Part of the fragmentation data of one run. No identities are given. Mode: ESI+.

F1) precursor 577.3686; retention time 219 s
89.0605 80
133.0850 100
155.1020 18
166.0895 18
177.1123 48
188.1021 23
193.0466 26
210.1150 24
232.1295 18
254.1370 27
563.2673 20
568.8535 74
569.3577 47
571.3322 72
571.8412 38
575.3121 37
575.8242 23
577.3722 43

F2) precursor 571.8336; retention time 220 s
87.0450 17
89.0612 100
90.0635 18
133.0856 97
144.0746 22
166.0912 27
175.1000 11
177.1115 76
188.1000 31
199.1241 17
221.1373 25
232.1287 32
243.1520 15
254.1407 21
265.1643 31
549.3234 11
560.3467 16
571.8292 17

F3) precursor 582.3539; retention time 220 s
87.0446 15
89.0607 78
102.0681 12
124.0797 7
133.0856 100
146.0943 8
155.0988 23
175.0951 6
177.1118 76
178.1151 6
199.1237 25
221.1369 34
243.1498 20
265.1648 13
283.1743 7
571.3287 7
579.8467 14
580.3417 13

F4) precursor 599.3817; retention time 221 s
87.0454 15
89.0613 100
133.0868 67
144.0761 32
166.0896 22
177.1112 43
210.1161 17
221.1347 31
254.1438 32
590.8706 86
591.3724 52
591.8698 12
593.3485 93
593.8484 33
594.3528 15
597.3276 41
597.8333 14
599.3765 51

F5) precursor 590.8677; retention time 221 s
87.0451 17
89.0609 100
131.0722 11
133.0851 97
144.0773 25
146.0950 11
166.0880 16
175.0946 14
177.1121 53
188.1024 23
210.1150 13
221.1367 40
232.1318 11
254.1431 16
265.1645 34
582.3622 13
589.3103 19
590.8713 16

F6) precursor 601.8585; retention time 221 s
87.0465 11
89.0608 86
133.0856 75
144.0763 17
166.0900 25
177.1112 14
188.1014 18
221.1368 11
232.1353 19
298.1700 10
590.8654 24
591.3643 14
593.3509 42
593.8444 20
594.3474 9
599.3792 17
599.8845 22
601.8596 100

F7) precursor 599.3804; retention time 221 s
89.0599 100
102.0697 15
133.0849 77
144.0772 23
177.1112 75
221.1353 20
232.1281 26
254.1425 50
265.1609 13
353.2100 17
590.8718 33
591.3766 45
591.8683 16
593.3453 75
593.8467 37
594.3443 15
597.3302 33
599.3749 47

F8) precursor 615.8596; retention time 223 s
87.0451 26
89.0601 99
102.0697 17
131.0685 25
133.0858 100
144.0784 19
166.0873 14
177.1131 46
178.1159 13
188.1041 26
199.1301 15
210.1147 19
221.1360 28
246.9199 13
254.1393 16
265.1674 12
612.8790 13
613.3809 13

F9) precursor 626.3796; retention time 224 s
89.0601 21
133.0848 32
155.0992 6
175.0946 3
177.1110 19
199.1227 6
221.1381 18
243.1510 8
265.1641 5
541.0084 5
615.3594 6
615.8698 3
622.0280 3
623.0319 100
623.8748 14
624.0315 29
624.3727 6
624.8762 3

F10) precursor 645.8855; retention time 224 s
87.0459 12
89.0595 38
133.0854 91
144.0767 10
166.0906 15
177.1130 34
210.1181 10
221.1392 10
232.1273 10
254.1401 9
634.8892 26
635.4011 18
637.3748 34
637.8708 33
643.4033 29
643.9146 20
644.0211 16
645.8834 100

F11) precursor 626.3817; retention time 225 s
87.0443 4
89.0607 17
124.0803 3
131.0682 4
133.0851 21
134.0891 3
155.0977 5
177.1112 23
199.1239 7
221.1373 13
243.1504 6
245.9353 3
265.1626 5
622.0264 4
623.0333 100
623.8766 4
624.0346 28
624.3817 4

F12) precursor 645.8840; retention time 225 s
89.0602 68
90.0655 11
131.0700 14
133.0857 67
144.0769 17
177.1107 44
210.1132 18
254.1444 16
265.1661 14
634.8947 22
635.3910 15
637.3676 31
637.8753 19
638.3691 12
643.4119 31
643.9106 16
644.0055 20
645.8846 100

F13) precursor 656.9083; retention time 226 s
89.0612 100
133.0853 76
166.0888 23
175.0926 13
177.1123 76
188.1042 26
199.1222 19
210.1144 21
219.1205 14
221.1359 49
232.1288 35
265.1648 15
276.1542 27
648.4033 19
653.3849 17
654.3727 20
655.3508 73
656.9030 26

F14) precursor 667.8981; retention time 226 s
87.0441 8
89.0610 41
133.0847 58
166.0847 8
177.1126 26
221.1376 16
232.1230 9
265.1681 13
298.6759 9
309.1926 9
656.9081 24
657.4073 19
659.3874 16
659.8817 25
660.3777 8
665.4135 31
665.9276 25
667.8979 100

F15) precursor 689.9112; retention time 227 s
87.0456 14
89.0602 71
133.0842 56
166.0896 11
175.0972 12
177.1122 49
210.1133 24
221.1359 15
265.1687 12
678.9245 45
679.4230 25
679.9220 16
681.4015 48
681.9007 30
682.3979 12
687.4366 40
687.9368 40
689.9121 100

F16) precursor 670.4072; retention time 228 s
87.0451 11
89.0606 100
133.0858 98
144.0765 11
164.1043 15
177.1096 34
178.1102 14
221.1313 29
243.1503 16
265.1668 10
309.1835 9
397.2383 11
431.1668 12
485.3007 10
667.3681 15
667.5883 10
667.9027 46
668.8882 10

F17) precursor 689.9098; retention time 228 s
80.0563 27
89.0607 66
90.0690 11
124.0828 15
131.0873 11
133.0864 56
144.0765 24
155.0994 12
175.0962 14
177.1108 44
210.1248 17
587.8768 10
678.9039 15
679.9249 15
681.3918 29
687.4265 30
687.9474 29
689.9167 100

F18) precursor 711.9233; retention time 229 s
89.0614 61
133.0624 7
133.0856 45
144.0784 7
177.1082 22
193.0478 6
210.1227 7
397.6539 7
523.2654 7
682.8494 7
694.1790 7
700.9338 17
701.4241 9
703.4034 16
703.9158 17
709.4501 55
709.9525 43
711.9249 100

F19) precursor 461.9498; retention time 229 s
80.0552 43
87.0461 13
89.0598 100
102.0676 28
124.0794 28
131.0676 9
133.0858 82
134.0899 11
146.0935 19
155.1001 41
166.0844 7
177.1114 45
188.1017 7
190.1187 6
199.1238 11
210.1158 7
221.1395 12
283.1785 7

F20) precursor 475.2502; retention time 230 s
80.0567 16
87.0455 6
89.0606 45
102.0684 6
124.0811 22
133.0848 53
144.0807 5
146.0940 13
155.0996 24
166.0911 7
168.1068 5
177.1124 24
188.1022 8
199.1240 6
221.1368 20
232.1258 6
265.1663 8
475.2510 100

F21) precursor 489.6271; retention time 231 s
89.0606 78
102.0666 13
117.0898 7
124.0810 18
133.0850 100
137.0634 9
144.0791 14
155.1001 11
166.0904 14
168.1065 10
177.1110 35
188.1029 19
199.1228 13
210.1145 24
221.1353 27
222.1375 14
254.1388 14
265.1655 9

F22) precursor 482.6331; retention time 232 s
89.0608 71
102.0696 24
124.0819 32
133.0853 100
144.0773 9
146.0939 22
155.0990 14
166.0906 23
175.1026 12
177.1122 72
178.1108 13
188.0986 11
191.7688 10
215.1279 78
221.1423 10
232.1330 9
263.1480 9
397.2536 9

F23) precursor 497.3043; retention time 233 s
87.0463 27
89.0600 80
102.0674 13
124.0801 29
133.0846 63
146.0941 23
155.0979 15
166.0897 25
177.1111 46
197.1129 12
199.1277 15
215.1272 100
216.1278 13
221.1365 21
222.1418 14
232.1306 16
259.1536 12
479.2900 32

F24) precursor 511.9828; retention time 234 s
89.0616 100
102.0675 35
124.0826 26
133.0849 75
134.0910 23
144.0764 21
146.0923 18
155.0986 24
166.0909 67
177.1099 74
199.1261 22
210.1178 28
215.1269 84
221.1401 49
232.1310 16
254.1349 15
265.1648 25
497.3113 20

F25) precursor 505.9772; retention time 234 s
80.0563 18
87.0458 24
89.0607 88
102.0681 41
124.0795 28
133.0852 100
146.0950 37
155.0991 45
168.1037 9
175.0367 8
175.0958 13
177.1104 37
178.1128 11
199.1254 34
210.1239 7
221.1366 39
283.1752 12
483.5645 7

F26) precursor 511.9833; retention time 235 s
80.0551 31
87.0439 31
89.0609 100
102.0699 28
103.0745 13
124.0844 34
133.0889 96
155.0980 25
177.1127 100
188.1011 20
190.1225 11
193.1136 11
199.1251 30
215.1287 66
221.1389 66
239.1494 11
267.1775 12
497.2921 16

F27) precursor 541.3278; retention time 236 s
87.0462 14
89.0602 100
124.0795 21
133.0869 95
134.0890 14
146.0922 15
155.0983 25
166.0861 21
167.0956 14
177.1119 68
188.1038 25
199.1269 13
215.1259 92
221.1368 19
232.1274 19
283.1789 14
303.1819 20
523.3215 23

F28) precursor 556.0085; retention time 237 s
87.0453 12
89.0599 65
102.0681 12
124.0816 22
133.0852 100
144.0774 29
146.0938 18
155.0991 37
166.0893 18
168.1058 14
177.1096 49
188.1039 41
215.1274 69
221.1377 23
254.1384 12
303.1794 16
523.3091 12
541.3205 13

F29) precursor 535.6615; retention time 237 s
80.0621 9
89.0608 100
102.0696 16
124.0841 19
131.0715 10
133.0850 90
134.0848 12
144.0786 8
155.0976 58
177.1108 40
199.1221 24
201.1158 10
232.1279 9
239.1447 14
301.1661 10
409.0936 9
452.1423 8
533.2686 9

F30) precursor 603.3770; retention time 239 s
89.0599 8
133.0857 11
177.1120 6
197.1161 7
215.1274 100
216.1283 11
259.1544 15
265.1674 5
303.1753 7
304.1897 5
391.2364 6
567.3373 20
585.3458 16
587.3630 8
601.2182 5
601.3308 7
601.6635 12
603.3758 26

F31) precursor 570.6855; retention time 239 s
80.0555 33
87.0452 32
89.0599 57
102.0706 12
124.0892 12
133.0843 100
155.0991 18
166.0886 29
177.1115 69
188.1057 19
199.1224 18
221.1409 34
232.1265 21
233.1257 12
235.8153 12
265.1637 15
298.1682 13
353.2149 13

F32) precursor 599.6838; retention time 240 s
89.0600 52
124.0793 14
133.0853 96
146.0936 20
177.1088 42
188.1069 15
210.1200 26
215.1282 100
232.1317 15
259.1541 21
276.1584 12
303.1786 13
358.9004 11
592.3622 14
594.0166 12
594.3393 15
598.0358 13
599.6880 25

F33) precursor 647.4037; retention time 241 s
89.0618 6
125.0960 3
133.0851 12
177.1091 8
197.1150 4
198.1204 4
215.1268 100
216.1295 9
217.1342 5
241.1425 8
259.1544 19
303.1790 18
347.2064 6
611.3594 10
629.3632 18
630.3797 7
645.0147 3
647.4026 30

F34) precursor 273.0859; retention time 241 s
93.0725 11
110.0743 7
130.9988 7
137.1273 8
137.9644 7
152.9541 7
158.0906 7
184.0612 8
199.0904 11
211.0903 6
217.2064 7
225.0309 7
227.0826 20
255.0756 100
256.0503 7
256.0862 15
257.0922 11
273.0835 67

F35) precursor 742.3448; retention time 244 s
273.1571 2
286.7686 2
309.0858 2
311.1061 3
327.1011 10
328.1117 5
329.1117 5
408.1917 3
452.1899 6
494.1928 11
495.1971 7
547.2630 6
617.2667 3
619.2606 3
620.2914 3
739.4093 100
740.4135 45
742.3439 25

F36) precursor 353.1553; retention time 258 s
91.0481 7
133.0988 6
147.0774 7
171.0105 7
211.1337 6
214.1512 7
235.1380 9
235.1683 6
237.0925 7
249.1850 6
264.1645 6
279.0589 9
293.1282 27
294.1345 8
337.0065 7
342.2772 7
351.2065 8
353.1529 100

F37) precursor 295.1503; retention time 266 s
95.0840 6
96.0885 6
107.0874 4
108.0788 4
123.0720 4
153.1283 10
154.1340 4
193.1643 5
222.0126 6
235.1356 10
235.1655 5
244.8138 5
259.0410 4
269.0466 6
270.9129 4
279.9297 5
293.1005 4
295.1480 100

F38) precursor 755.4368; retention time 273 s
143.1077 23
218.1303 6
230.1518 6
237.0730 9
268.1010 7
429.1241 8
474.3321 7
491.0627 6
572.2159 9
614.2108 8
621.0773 10
693.7314 7
697.1846 7
698.0350 7
751.4705 8
752.2253 10
753.3426 7
755.4410 100

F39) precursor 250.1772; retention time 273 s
80.9489 7
124.0862 8
142.9960 8
159.9627 10
173.1342 13
183.1035 10
185.9281 7
227.8439 5
227.9535 8
250.1797 100

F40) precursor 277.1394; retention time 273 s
76.9719 6
81.0711 5
99.0793 4
109.1021 8
121.1046 13
140.1122 5
144.0438 6
149.0209 4
203.0653 4
219.1377 4
223.0871 4
236.9365 5
238.1829 5
254.9445 7
260.1505 5
269.1037 5
277.1375 100

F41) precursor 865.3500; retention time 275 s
169.0843 10
170.1135 13
177.1129 11
237.0794 20
265.1422 9
328.7204 14
337.0445 9
430.1220 14
433.1860 9
437.2928 15
439.1931 10
488.1646 10
570.1034 10
657.2352 9
803.2854 10
840.7681 19
863.3552 9
865.3444 100

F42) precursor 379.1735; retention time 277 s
83.0214 4
95.0855 4
133.1030 4
185.1179 4
187.9455 4
195.1156 4
199.1040 6
199.1682 4
211.0674 6
319.1513 11
321.1673 5
327.9595 4
342.1754 5
342.2610 5
356.9938 6
361.1313 7
365.7124 4
379.1737 100

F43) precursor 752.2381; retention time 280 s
91.0091 11
137.0600 35
159.1192 12
278.1365 12
291.1023 27
292.1089 11
311.1209 11
352.1066 13
458.1656 21
476.1693 33
509.2054 14
559.3484 11
615.2062 24
677.2575 16
687.9552 14
749.4087 15
749.4641 19
752.2386 100

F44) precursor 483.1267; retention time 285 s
151.1214 7
151.9760 7
162.0145 7
185.1374 7
211.0396 7
216.1902 9
219.8959 7
229.1577 9
244.9758 10
276.1086 7
301.1326 8
351.0514 7
419.1169 8
422.0616 8
475.6724 8
481.2088 13
481.2572 12
483.1253 100

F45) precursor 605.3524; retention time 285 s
89.0603 12
132.0784 8
168.1046 8
198.0671 7
216.1177 7
287.1317 7
332.9929 7
365.2101 7
374.1701 9
525.3063 7
527.2452 9
549.2345 7
569.3171 7
597.8428 9
599.7961 7
602.3544 8
602.4213 8
605.3489 100

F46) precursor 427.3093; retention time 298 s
89.0607 2
133.0855 2
171.1373 100
172.1407 13
177.1108 2
409.2789 18
410.2823 6

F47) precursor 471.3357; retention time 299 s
89.0602 3
133.0853 3
171.1373 100
172.1408 9
173.1428 1
177.1109 2
303.2183 1
331.1698 1
453.3053 14
454.3087 5
471.3361 4

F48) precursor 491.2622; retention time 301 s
118.0926 4
133.0968 4
139.1098 4
160.1069 5
161.1298 3
171.1368 4
182.1567 6
199.1595 4
224.9917 6
268.1450 5
306.9964 4
395.2350 7
398.7099 5
420.3453 4
421.1618 4
457.2853 4
489.2684 100
491.2605 89

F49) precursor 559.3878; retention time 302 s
89.0601 5
133.0858 5
171.1374 100
172.1407 12
177.1123 4
215.1620 1
221.1398 1
303.2139 2
541.3580 27
542.3615 8
543.3651 2
559.3876 19

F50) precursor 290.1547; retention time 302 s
129.0999 3
151.0955 6
152.0600 3
161.0621 5
171.1364 10
174.0758 5
189.0448 7
207.0515 9
218.0972 6
227.1056 10
233.0677 5
242.2466 24
251.0753 9
252.0842 4
259.0991 4
277.0972 11
288.1606 5
290.1562 100

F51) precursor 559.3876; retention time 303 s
89.0605 4
133.0853 5
171.1375 100
172.1404 11
173.1440 1
177.1114 3
265.1639 1
303.2158 2
541.3580 26
542.3597 8
543.3652 1
559.3881 17

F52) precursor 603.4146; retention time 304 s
89.0602 5
133.0857 6
171.1374 100
172.1409 9
173.1431 1
177.1113 3
215.1647 1
221.1374 1
303.2171 2
463.2531 1
585.3840 25
586.3892 7
587.3861 2
603.4150 26

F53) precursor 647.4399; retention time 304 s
89.0600 7
133.0858 9
171.1377 100
172.1411 9
177.1112 2
215.1646 1
303.2180 1
507.2803 2
629.4111 13
630.4166 4
647.4408 20

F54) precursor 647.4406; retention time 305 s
89.0599 5
133.0853 7
171.1375 100
172.1414 9
177.1107 4
215.1669 2
303.2143 2
507.2750 1
629.4109 23
630.4142 8
631.4162 1
647.4402 34

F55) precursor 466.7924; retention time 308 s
89.0611 13
127.1152 3
133.0858 9
144.0794 5
147.1157 4
171.1373 100
172.1415 9
177.1108 6
188.0657 3
384.2500 4
391.1407 5
395.1336 5
407.2028 8
409.1609 5
409.2012 3
414.1668 5
439.7949 3
465.2791 4

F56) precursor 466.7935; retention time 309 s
87.0468 5
89.0597 11
98.0686 5
106.1358 4
121.0999 5
133.0660 4
171.1370 100
172.1409 11
177.1169 6
211.1499 4
223.1770 4
284.1967 4
300.8676 4
347.1801 14
391.1431 10
409.8906 4
414.1645 8
418.1623 4

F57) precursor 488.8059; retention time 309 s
89.0617 13
124.0816 8
133.0846 10
135.1151 7
171.1385 100
177.1119 5
188.1059 6
199.1323 6
247.2036 5
273.1688 5
294.1797 5
411.8185 9
417.1558 5
426.1367 8
430.1310 5
473.1408 11
486.2578 8
486.8204 5

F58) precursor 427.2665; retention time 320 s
86.0617 4
95.0885 4
139.1252 3
145.1068 4
214.9199 4
216.0590 3
254.2406 10
255.2452 6
285.1931 4
285.2413 100
286.2400 16
287.2474 4
365.2046 9
366.2068 8
401.7259 4
408.2509 12
425.2483 4
427.2708 7

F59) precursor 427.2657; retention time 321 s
99.1188 6
145.0987 6
147.1161 6
201.1314 8
212.2047 6
247.1858 9
249.1867 8
251.1305 7
254.2458 8
278.2790 6
285.2415 100
286.2422 13
307.2651 7
359.1104 8
365.2028 11
408.2571 25
425.0350 6
425.2552 9

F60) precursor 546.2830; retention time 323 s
116.0681 7
141.0905 8
144.0644 11
147.1147 9
151.0729 7
155.1031 7
185.1012 7
249.1921 8
324.1828 7
350.2179 8
393.2535 7
412.2409 10
495.7990 7
512.9302 7
528.2580 11
530.2994 7
543.3127 9
546.2853 100

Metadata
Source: Homo sapiens
MS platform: maXis
Study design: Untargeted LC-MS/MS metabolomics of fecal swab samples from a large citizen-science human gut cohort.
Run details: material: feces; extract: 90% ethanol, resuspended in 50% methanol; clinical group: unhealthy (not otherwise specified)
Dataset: AmericanGut3K dataset
Keywords: Fecal
Repository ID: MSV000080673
